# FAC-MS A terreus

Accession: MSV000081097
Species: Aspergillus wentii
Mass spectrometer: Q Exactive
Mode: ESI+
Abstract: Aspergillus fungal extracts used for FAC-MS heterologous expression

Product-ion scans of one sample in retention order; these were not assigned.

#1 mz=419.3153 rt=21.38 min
57.0706 17
71.0861 36
85.1016 18
149.0230 100
150.0265 7
214.9169 5
232.9270 5
378.1096 4

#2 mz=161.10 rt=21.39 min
84.9601 100
101.0599 3
101.9501 7
102.9705 31
117.0699 6
119.9604 9
120.9808 8
125.9861 22
133.0646 13
137.9707 6
143.9965 7

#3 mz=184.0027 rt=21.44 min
69.0341 32
81.0704 3
83.0496 8
84.9602 100
85.0288 6
95.0859 3
98.9845 8
99.0444 5
101.9502 7
102.9705 30
105.0337 5
111.0442 5
113.9638 27
119.9605 9
120.9809 7
125.9862 42
129.0546 3
137.9708 5
141.9584 8
143.9966 12
147.0650 4

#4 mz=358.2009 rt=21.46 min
57.0706 7
71.0862 5
73.0474 10
87.0445 29
91.0546 100
92.0578 8
115.0390 35
149.0231 75
150.0263 3
161.0957 5
177.0906 3
196.9519 28
214.9625 15
236.9404 6
250.1875 12
256.9728 8
341.0926 44
342.0956 12

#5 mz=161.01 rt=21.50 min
56.9655 3
84.9601 100
101.0599 3
101.9501 7
102.9705 29
113.9637 9
117.0699 6
119.9604 9
120.9808 6
125.9861 22
133.0646 16
137.9707 5
143.9965 7

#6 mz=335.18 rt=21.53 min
149.0230 4
189.0906 10
215.1062 18
257.1530 100
258.1565 17
275.1636 5

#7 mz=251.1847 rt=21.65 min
59.0499 68
84.9601 6
95.0858 3
117.0911 5
120.0570 27
149.0231 100
150.0264 8
152.0465 17
158.9275 3
161.0957 5
162.0988 6
163.0749 7
177.0543 8
186.9225 8
187.9166 4
191.1788 3
204.9333 5
210.9500 5
214.9171 19
232.9278 14
233.1895 3

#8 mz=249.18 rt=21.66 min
98.9756 5
116.9860 4
118.0777 22
133.1008 5
150.0672 14
160.1243 11
161.0957 100
162.0991 10
176.1192 8
179.9903 3
184.9693 14
189.0905 4
196.0746 6
202.9797 3
203.1063 4
231.1011 6

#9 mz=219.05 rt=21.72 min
69.0705 3
84.9601 5
89.0601 7
133.0172 4
136.9309 25
141.9584 4
147.0326 10
154.9414 100
159.0914 7
160.0754 7
161.0118 6
172.9520 90
173.0482 10
177.1019 5
177.9572 7
178.0020 5
190.9623 9
191.0587 24
195.9677 5
219.0537 6

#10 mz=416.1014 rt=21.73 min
72.9445 7
84.9601 74
90.0541 6
102.9703 24
121.1267 5
148.8651 8
185.0961 7
185.1320 10
186.9214 5
214.9170 31
214.9631 7
232.9276 20
241.0891 20
259.1004 36
267.0683 11
277.1109 6
285.0785 34
287.0957 6
290.9158 5
291.7807 8
303.0895 24
312.0623 6
313.0730 11
316.0605 8
324.8775 8
329.0681 26
331.0837 27
342.8888 6
347.0795 29
349.0941 49
350.0976 9
367.1058 11
375.0742 32
393.0847 100
394.0885 12
411.0945 10

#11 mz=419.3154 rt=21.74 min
57.0706 18
71.0860 37
85.1015 21
149.0229 100
150.0262 6
214.9167 5
232.9280 3
378.1103 4

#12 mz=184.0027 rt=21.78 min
69.0341 32
81.0704 4
83.0496 8
84.9601 100
85.0288 6
87.0445 3
95.0859 4
98.9845 10
99.0443 5
101.9501 7
102.9705 29
105.0337 5
111.0442 5
113.9638 28
119.9605 10
120.9809 6
125.9862 40
127.0154 3
129.0545 4
137.9708 6
141.9584 9
143.9966 11
147.0649 4
